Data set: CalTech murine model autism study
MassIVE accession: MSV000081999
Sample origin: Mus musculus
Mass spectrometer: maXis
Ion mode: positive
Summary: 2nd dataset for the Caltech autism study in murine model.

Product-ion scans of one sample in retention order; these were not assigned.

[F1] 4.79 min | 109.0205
- 109.019|45
- 107.019|99
- 99.014|100
- 97.010|70
- 96.009|96
- 95.009|40
- 88.021|48
- 87.037|19
- 87.007|77
- 86.982|23

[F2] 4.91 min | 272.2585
- 272.256|100
- 270.318|17
- 268.988|15
- 254.256|15
- 248.972|26
- 244.268|18
- 216.981|21
- 190.967|16
- 188.961|14
- 187.152|13
- 172.997|14
- 170.960|18
- 136.931|20
- 118.921|13

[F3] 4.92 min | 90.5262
- 88.024|78
- 88.002|21
- 87.004|25
- 79.018|100

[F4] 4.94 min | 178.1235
- 178.124|100
- 163.990|13
- 154.954|13
- 152.966|10
- 149.030|10
- 146.994|12
- 146.016|14
- 137.978|14
- 134.954|12
- 131.073|11
- 127.976|13
- 119.046|33
- 101.004|51
- 91.055|12

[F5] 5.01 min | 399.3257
- 399.326|100
- 382.325|22
- 357.199|15
- 275.206|21
- 262.024|14
- 249.178|15
- 199.067|25
- 189.157|24
- 179.139|14
- 155.009|15
- 145.102|29
- 135.084|14
- 121.100|21
- 85.029|20

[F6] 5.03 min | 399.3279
- 399.324|100
- 359.289|19
- 357.236|12
- 316.871|14
- 313.036|13
- 312.109|12
- 257.224|11
- 247.903|12
- 215.179|17
- 179.140|12
- 149.136|17
- 146.068|18
- 95.085|10
- 85.029|12

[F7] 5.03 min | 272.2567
- 272.259|100
- 254.255|23
- 254.234|10
- 252.169|12
- 248.970|20
- 244.274|14
- 240.156|12
- 230.964|13
- 213.957|9
- 203.808|12
- 203.103|8
- 190.963|8
- 151.930|10
- 132.963|9

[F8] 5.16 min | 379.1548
- 377.240|9
- 361.212|9
- 328.988|9
- 302.158|6
- 301.139|100
- 296.001|7
- 253.940|6
- 222.974|11
- 216.064|6
- 180.981|8
- 177.018|6
- 169.857|9
- 103.076|6
- 101.071|13

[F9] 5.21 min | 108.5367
- 104.016|40
- 96.007|100
- 95.008|59
- 87.003|55
- 86.006|32
- 78.004|38

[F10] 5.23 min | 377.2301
- 377.229|100
- 375.330|4
- 375.275|5
- 366.120|4
- 339.687|5
- 334.074|4
- 320.673|5
- 314.909|3
- 301.142|23
- 291.196|3
- 270.918|3
- 260.103|3
- 260.059|3
- 184.070|3

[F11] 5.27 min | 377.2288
- 377.230|100
- 312.878|3
- 310.085|4
- 301.140|15
- 299.161|3
- 293.186|4
- 289.069|4
- 282.032|4
- 276.146|3
- 220.971|3
- 184.073|4
- 121.106|5
- 111.121|4
- 92.989|4

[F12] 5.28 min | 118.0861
- 118.087|100
- 116.004|10

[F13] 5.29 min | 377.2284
- 377.227|77
- 358.711|14
- 355.650|10
- 347.089|12
- 332.927|11
- 325.674|16
- 301.140|100
- 257.087|10
- 230.961|10
- 219.043|10
- 191.982|16
- 184.077|13
- 143.995|11
- 140.986|10

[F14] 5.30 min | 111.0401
- 107.025|9
- 105.014|19
- 101.021|9
- 100.014|9
- 99.014|15
- 97.031|11
- 97.009|9
- 96.011|43
- 90.948|9
- 88.023|14
- 87.050|14
- 87.006|100
- 79.019|22
- 78.999|10

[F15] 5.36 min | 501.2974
- 485.348|8
- 484.730|6
- 477.220|8
- 462.277|10
- 461.264|100
- 443.261|9
- 391.982|6
- 381.296|13
- 342.307|6
- 341.304|35
- 308.935|8
- 228.982|10
- 195.003|13
- 136.931|7

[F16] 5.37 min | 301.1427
- 301.143|100
- 299.227|28
- 279.152|33
- 276.001|25
- 270.151|44
- 233.156|19
- 228.977|25
- 215.104|22
- 206.968|20
- 188.033|19
- 172.955|39
- 154.941|55
- 136.932|48
- 79.026|19

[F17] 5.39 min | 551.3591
- 551.356|100
- 549.321|3
- 548.293|6
- 540.525|3
- 527.007|3
- 476.477|3
- 466.240|3
- 465.247|4
- 438.673|3
- 426.223|3
- 341.305|4
- 184.075|14
- 125.031|4
- 96.014|3

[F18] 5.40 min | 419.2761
- 419.276|100
- 417.289|7
- 400.283|6
- 390.225|6
- 372.151|7
- 346.667|6
- 345.654|6
- 327.179|6
- 263.238|6
- 254.147|6
- 231.955|8
- 184.072|14
- 155.009|6
- 124.084|7

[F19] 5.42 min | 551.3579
- 551.354|100
- 549.289|8
- 548.355|13
- 548.296|21
- 526.988|4
- 524.370|8
- 489.272|4
- 462.263|5
- 461.264|9
- 341.308|6
- 199.096|4
- 184.074|13
- 124.999|6
- 104.106|5

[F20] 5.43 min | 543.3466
- 543.347|100
- 534.250|8
- 524.367|24
- 506.364|8
- 500.802|9
- 495.236|15
- 488.287|16
- 487.279|91
- 477.229|13
- 341.302|25
- 184.073|28
- 105.111|8
- 104.107|55
- 86.098|10

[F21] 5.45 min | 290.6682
- 283.954|44
- 283.106|47
- 272.043|68
- 227.945|39
- 214.071|61
- 184.075|100
- 178.915|44
- 170.998|54
- 170.912|37
- 158.039|54
- 147.077|51
- 136.937|40
- 118.923|39
- 109.104|53

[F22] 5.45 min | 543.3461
- 543.348|53
- 525.367|11
- 524.371|37
- 496.238|12
- 495.239|12
- 488.296|11
- 487.280|100
- 478.231|9
- 477.232|37
- 341.304|23
- 184.073|33
- 172.956|9
- 146.983|11
- 104.108|41

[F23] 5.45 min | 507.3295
- 507.329|100
- 505.302|8
- 504.805|4
- 504.305|12
- 465.304|4
- 461.268|9
- 443.256|5
- 413.710|4
- 405.195|4
- 367.318|6
- 360.217|6
- 186.016|4
- 184.073|7
- 98.988|5

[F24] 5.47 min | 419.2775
- 419.272|100
- 385.345|6
- 355.193|6
- 342.247|7
- 316.157|8
- 297.923|6
- 286.928|5
- 264.237|5
- 173.135|7
- 155.007|13
- 143.146|9
- 142.030|5
- 137.044|6
- 136.931|5

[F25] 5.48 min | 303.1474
- 301.232|39
- 301.144|78
- 299.685|50
- 287.288|41
- 285.251|38
- 246.994|52
- 228.978|71
- 172.951|56
- 154.944|76
- 149.016|50
- 136.930|100
- 118.919|83
- 88.038|66
- 81.071|46

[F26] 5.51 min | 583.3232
- 583.330|60
- 581.816|23
- 565.309|17
- 545.794|20
- 540.525|15
- 477.249|22
- 421.272|29
- 342.308|17
- 341.304|100
- 317.059|18
- 310.884|18
- 184.074|17
- 155.011|63
- 83.086|19

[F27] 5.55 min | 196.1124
- 196.114|100
- 167.021|32
- 154.966|11
- 152.945|7
- 151.010|10
- 149.013|24
- 131.080|10
- 131.000|14
- 112.966|9
- 109.102|8
- 98.977|8
- 93.061|7
- 81.072|7
- 79.054|12

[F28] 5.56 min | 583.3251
- 583.328|96
- 579.307|22
- 565.316|15
- 561.350|49
- 507.200|19
- 505.216|15
- 429.327|15
- 341.305|36
- 317.173|24
- 317.065|35
- 267.268|15
- 155.012|100
- 140.077|15
- 109.104|27

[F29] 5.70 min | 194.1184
- 194.116|100
- 188.995|16
- 188.959|15
- 177.009|11
- 170.950|11
- 167.021|10
- 152.085|18
- 149.070|10
- 135.025|9
- 131.087|9
- 117.019|10

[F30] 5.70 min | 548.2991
- 548.298|92
- 546.351|100
- 489.299|11
- 488.275|14
- 487.280|32
- 462.267|11
- 461.261|44
- 446.276|9
- 444.255|11
- 341.306|18
- 208.001|13
- 184.075|45
- 120.968|18
- 104.106|26

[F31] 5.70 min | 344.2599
- 344.265|100
- 327.228|23
- 299.259|18
- 298.261|10
- 283.994|9
- 245.157|8
- 240.269|27
- 228.906|15
- 226.866|11
- 224.943|11
- 134.029|8
- 116.054|9
- 105.003|10
- 98.100|10

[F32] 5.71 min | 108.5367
- 106.024|31
- 104.038|24
- 97.028|25
- 96.009|100
- 95.012|56
- 87.004|55
- 86.007|25
- 85.990|29

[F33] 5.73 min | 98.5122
- 96.010|39
- 95.008|44
- 90.947|16
- 88.024|35
- 87.005|100
- 86.989|27

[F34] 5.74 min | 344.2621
- 344.263|100
- 342.267|12
- 331.123|10
- 328.235|9
- 325.249|11
- 322.876|8
- 300.088|9
- 284.097|9
- 283.037|9
- 270.087|10
- 265.809|8
- 172.039|10
- 85.011|11
- 76.024|8

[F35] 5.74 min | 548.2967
- 548.299|100
- 546.351|43
- 539.905|10
- 526.999|13
- 526.001|10
- 487.279|11
- 462.267|16
- 461.262|57
- 443.270|10
- 341.305|36
- 208.000|11
- 184.072|32
- 146.981|10
- 104.112|11

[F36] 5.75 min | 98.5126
- 97.006|14
- 96.009|65
- 87.006|100
- 86.007|12
- 78.994|13
- 78.001|18

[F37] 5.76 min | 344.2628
- 344.258|100
- 342.292|15
- 342.269|25
- 327.235|10
- 315.189|11
- 303.668|10
- 293.949|10
- 240.273|19
- 240.184|17
- 224.968|10
- 204.002|9
- 172.953|10
- 139.992|12
- 101.041|10

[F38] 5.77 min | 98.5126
- 97.010|36
- 96.011|100
- 87.004|98
- 86.008|39

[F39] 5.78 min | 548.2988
- 548.293|100
- 546.357|13
- 477.187|8
- 461.812|10
- 461.264|35
- 443.250|10
- 428.987|9
- 409.269|8
- 385.312|10
- 367.343|8
- 359.101|11
- 341.307|18
- 208.007|13
- 184.073|14

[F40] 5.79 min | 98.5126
- 97.009|41
- 96.010|100
- 87.005|56
- 86.009|48

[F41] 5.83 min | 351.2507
- 351.250|100
- 349.248|4
- 349.174|18
- 349.019|5
- 345.143|4
- 334.121|4
- 308.972|7
- 287.106|6
- 273.946|4
- 215.081|4
- 184.075|7
- 172.997|4
- 151.036|5
- 93.068|7

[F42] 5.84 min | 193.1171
- 193.116|100
- 180.991|23
- 168.060|33
- 167.981|38
- 167.022|73
- 149.006|27
- 144.046|44
- 135.100|35
- 135.048|30
- 131.002|35
- 130.960|22
- 107.035|35
- 84.957|36
- 84.932|35

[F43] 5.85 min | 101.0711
- 101.069|100
- 98.007|15
- 97.029|48
- 90.948|8
- 88.023|65
- 88.002|20
- 79.018|49

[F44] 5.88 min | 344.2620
- 344.261|100
- 315.120|8
- 310.682|6
- 269.177|7
- 247.236|5
- 240.268|15
- 229.114|7
- 219.053|6
- 210.970|7
- 163.075|14
- 162.938|5
- 157.006|6
- 154.985|5
- 88.040|7

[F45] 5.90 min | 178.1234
- 178.123|100
- 152.964|9
- 151.139|10
- 151.020|6
- 135.089|7
- 134.958|11
- 119.048|24
- 119.014|9
- 101.001|6
- 91.053|7

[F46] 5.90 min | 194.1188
- 194.116|100
- 188.931|9
- 188.057|9
- 166.984|7
- 149.016|10
- 135.044|13
- 133.961|7
- 130.992|8
- 125.099|10
- 125.032|13

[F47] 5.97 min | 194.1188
- 194.117|100
- 188.981|11
- 186.175|9
- 175.079|5
- 163.060|13
- 162.971|8
- 138.053|10
- 135.044|13
- 134.045|9
- 103.954|15

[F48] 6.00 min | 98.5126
- 97.011|18
- 96.010|97
- 90.005|17
- 87.005|100

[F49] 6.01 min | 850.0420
- 850.050|43
- 845.067|10
- 830.551|9
- 819.441|9
- 809.013|16
- 808.006|100
- 807.886|9
- 807.012|9
- 543.960|20
- 530.813|9
- 520.902|8
- 500.987|9
- 427.262|8
- 126.057|9

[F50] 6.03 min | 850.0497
- 850.062|16
- 845.925|16
- 808.995|29
- 808.003|100
- 773.323|15
- 756.848|15
- 675.972|15
- 596.276|18
- 563.960|18
- 510.741|18
- 318.131|18
- 245.929|31
- 184.074|21
- 146.983|17

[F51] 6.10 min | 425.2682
- 425.266|100
- 423.270|3
- 409.334|2
- 407.264|2
- 374.754|2
- 374.259|11
- 337.201|2
- 327.282|4
- 248.138|5
- 198.845|2
- 161.030|3
- 149.003|3
- 112.983|2
- 95.048|2

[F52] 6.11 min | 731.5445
- 552.404|3
- 551.892|6
- 551.402|6
- 378.269|22
- 377.267|100
- 375.263|2
- 374.762|8
- 374.259|21
- 337.205|3
- 197.122|2
- 184.075|11

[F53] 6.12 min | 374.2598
- 374.260|100
- 337.271|6
- 337.206|28
- 320.196|6
- 319.193|4
- 263.236|7
- 206.123|10
- 197.119|6
- 167.023|9
- 149.013|12
- 131.000|12
- 121.104|5
- 121.034|5
- 112.028|5

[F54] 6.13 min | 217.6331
- 206.123|100
- 197.120|92
- 193.046|11
- 185.031|24
- 176.956|12
- 175.145|12
- 167.025|54
- 152.122|16
- 149.013|87
- 139.079|11
- 131.000|28
- 97.103|12
- 95.085|24
- 81.070|20

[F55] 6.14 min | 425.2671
- 425.266|100
- 423.758|3
- 423.256|4
- 422.754|3
- 409.221|2
- 407.262|3
- 403.271|3
- 383.257|2
- 374.757|4
- 374.260|13
- 357.234|2
- 248.142|10
- 196.955|2
- 153.166|2

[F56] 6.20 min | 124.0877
- 124.087|100
- 113.965|8
- 88.020|3
- 84.044|6
- 82.944|6

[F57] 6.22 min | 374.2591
- 374.260|100
- 355.214|4
- 338.210|3
- 337.271|3
- 337.204|40
- 263.235|11
- 206.127|6
- 197.117|4
- 149.009|6
- 135.114|3
- 131.002|6
- 123.119|8
- 107.085|4
- 81.071|6

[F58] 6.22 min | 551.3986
- 551.397|18
- 375.262|17
- 374.761|43
- 374.258|100
- 355.217|4
- 337.205|25
- 319.194|6
- 263.240|3
- 243.143|8
- 206.124|12
- 197.119|11
- 149.011|5
- 131.002|6
- 81.071|3

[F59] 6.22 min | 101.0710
- 101.070|100
- 88.023|48

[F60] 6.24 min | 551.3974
- 551.396|17
- 375.259|10
- 374.761|48
- 374.258|100
- 355.217|6
- 338.206|4
- 337.206|29
- 319.195|11
- 263.239|3
- 243.145|5
- 206.124|13
- 197.119|10
- 149.012|7
- 131.001|5

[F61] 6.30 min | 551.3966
- 551.395|11
- 376.250|3
- 375.262|13
- 374.760|39
- 374.259|100
- 355.217|3
- 338.210|3
- 337.205|23
- 319.194|3
- 243.147|7
- 206.122|7
- 197.122|5
- 149.012|2
- 131.002|6

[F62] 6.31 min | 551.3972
- 551.398|9
- 526.992|3
- 375.258|11
- 374.761|46
- 374.258|100
- 355.212|4
- 337.271|3
- 337.205|16
- 319.195|4
- 243.144|4
- 206.126|5
- 197.118|8
- 149.014|4
- 131.002|3

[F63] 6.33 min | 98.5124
- 97.008|32
- 96.012|100
- 95.013|12
- 91.959|24
- 88.021|16
- 88.004|7
- 87.005|15

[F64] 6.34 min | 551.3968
- 551.391|9
- 522.735|7
- 375.262|20
- 374.759|33
- 374.260|100
- 355.219|7
- 338.211|8
- 337.274|7
- 337.206|32
- 319.194|11
- 206.128|7
- 197.119|12
- 184.075|11
- 149.011|11

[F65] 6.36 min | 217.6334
- 207.093|7
- 206.125|100
- 203.062|7
- 197.119|14
- 184.114|7
- 167.023|27
- 149.127|7
- 149.014|45
- 133.099|8
- 131.000|17
- 119.001|6
- 95.088|10
- 93.077|7
- 81.069|13

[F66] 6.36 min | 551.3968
- 551.400|13
- 548.409|5
- 461.221|6
- 393.217|5
- 376.254|6
- 374.759|32
- 374.257|100
- 355.210|5
- 338.214|5
- 337.205|25
- 243.142|11
- 197.120|6
- 184.072|20
- 149.011|5

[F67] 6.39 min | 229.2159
- 229.217|100
- 227.199|10
- 209.118|7
- 207.126|7
- 159.104|9
- 150.135|6
- 145.124|7
- 130.963|8
- 121.101|7
- 112.053|7
- 101.061|9
- 86.098|8
- 85.100|7
- 79.056|8

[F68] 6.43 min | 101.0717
- 101.071|100
- 97.026|13
- 97.004|7
- 96.979|11
- 90.945|5
- 88.023|35
- 88.007|6
- 79.019|34

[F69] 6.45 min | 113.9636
- 113.966|49
- 99.005|33
- 90.950|100

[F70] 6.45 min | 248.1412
- 248.140|100
- 221.154|10
- 205.097|11
- 199.086|9
- 186.910|9
- 185.129|12
- 164.980|12
- 147.118|11
- 134.974|9
- 131.001|12
- 126.032|9
- 121.065|9
- 113.963|12
- 81.067|10

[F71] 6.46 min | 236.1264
- 236.129|24
- 213.948|12
- 206.127|27
- 206.103|12
- 197.117|100
- 179.006|13
- 167.023|29
- 150.032|16
- 149.012|66
- 130.994|16
- 123.119|15
- 119.082|12
- 114.014|16
- 79.025|32

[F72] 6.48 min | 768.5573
- 768.559|96
- 629.543|13
- 628.532|41
- 627.535|100
- 627.478|15
- 589.912|28
- 588.410|14
- 587.899|35
- 506.353|17
- 478.325|31
- 343.191|40
- 341.310|20
- 184.074|54
- 109.102|15

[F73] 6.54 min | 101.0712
- 101.072|100
- 88.119|4
- 88.023|31
- 79.021|31

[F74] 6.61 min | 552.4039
- 552.398|100
- 482.824|9
- 479.332|14
- 474.215|11
- 417.970|8
- 395.204|7
- 387.761|8
- 371.188|8
- 336.946|10
- 303.178|8
- 258.108|13
- 184.073|93
- 174.132|7
- 91.061|10

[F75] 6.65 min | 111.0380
- 109.022|15
- 108.019|9
- 107.017|11
- 99.012|19
- 97.010|28
- 96.010|28
- 87.004|100
- 79.020|8
- 79.000|12
- 78.001|20

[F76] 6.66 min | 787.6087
- 787.608|11
- 785.576|3
- 784.574|8
- 783.587|5
- 783.520|3
- 604.548|4
- 603.538|5
- 186.075|2
- 185.078|9
- 184.074|100
- 125.003|3
- 86.097|3

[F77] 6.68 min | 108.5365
- 98.013|37
- 87.006|100
- 86.008|55
- 82.002|52

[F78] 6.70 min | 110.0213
- 107.884|5
- 105.015|12
- 104.014|10
- 99.014|39
- 98.015|84
- 96.008|21
- 88.006|16
- 87.004|100
- 86.008|18
- 77.001|16

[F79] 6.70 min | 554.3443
- 554.341|55
- 552.394|34
- 536.331|32
- 478.330|22
- 449.294|18
- 424.764|22
- 424.269|18
- 382.341|26
- 370.340|72
- 369.337|100
- 343.198|22
- 299.197|32
- 184.075|54
- 155.014|22

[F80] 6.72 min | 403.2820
- 403.283|100
- 401.283|23
- 382.305|15
- 379.664|11
- 343.191|20
- 311.194|12
- 299.194|12
- 287.126|12
- 277.159|13
- 251.199|17
- 242.147|14
- 192.953|12
- 165.092|11
- 136.973|11

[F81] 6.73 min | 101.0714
- 101.071|100
- 98.010|21
- 97.030|12
- 95.009|12
- 88.091|10
- 88.070|6
- 88.020|26
- 81.014|15
- 79.020|37
- 79.003|10

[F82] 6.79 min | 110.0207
- 106.017|15
- 99.012|78
- 96.012|27
- 95.027|13
- 95.012|15
- 88.022|17
- 87.004|100
- 86.008|24
- 79.017|13
- 78.001|16

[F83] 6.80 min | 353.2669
- 353.267|100
- 351.261|7
- 344.263|2
- 343.294|3
- 343.140|2
- 332.302|2
- 332.225|2
- 331.301|7
- 315.299|2
- 311.193|3
- 260.733|2
- 256.215|2
- 184.070|3
- 134.036|2

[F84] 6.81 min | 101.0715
- 101.072|100
- 98.008|12
- 97.026|18
- 88.023|86
- 79.018|24

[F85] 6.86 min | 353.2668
- 353.265|100
- 351.231|71
- 351.188|11
- 334.114|8
- 331.297|10
- 304.258|8
- 265.280|11
- 264.271|19
- 235.079|8
- 202.957|10
- 201.130|10
- 196.060|19
- 184.074|10
- 121.073|10

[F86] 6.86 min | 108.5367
- 98.015|59
- 96.010|100
- 95.009|72
- 94.002|31
- 87.004|69
- 82.999|29
- 78.001|29

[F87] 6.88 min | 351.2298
- 351.226|100
- 349.241|7
- 331.213|7
- 327.160|4
- 325.153|4
- 314.224|6
- 300.041|4
- 216.934|5
- 195.064|5
- 189.005|4
- 184.072|13
- 174.991|3
- 161.132|5
- 77.011|5

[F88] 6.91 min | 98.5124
- 96.010|100
- 88.026|30
- 87.005|78

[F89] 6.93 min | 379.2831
- 379.284|100
- 376.775|17
- 376.223|5
- 329.206|9
- 274.025|4
- 273.925|4
- 244.733|5
- 220.776|4
- 209.076|4
- 172.953|4
- 167.026|5
- 137.028|5
- 126.059|4
- 95.085|4

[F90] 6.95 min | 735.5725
- 735.570|4
- 733.559|7
- 732.551|9
- 554.423|3
- 381.288|2
- 380.286|17
- 379.283|100
- 376.271|4
- 185.076|2
- 184.073|39

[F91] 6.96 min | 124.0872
- 124.088|100
- 124.038|21
- 123.119|7
- 123.082|17
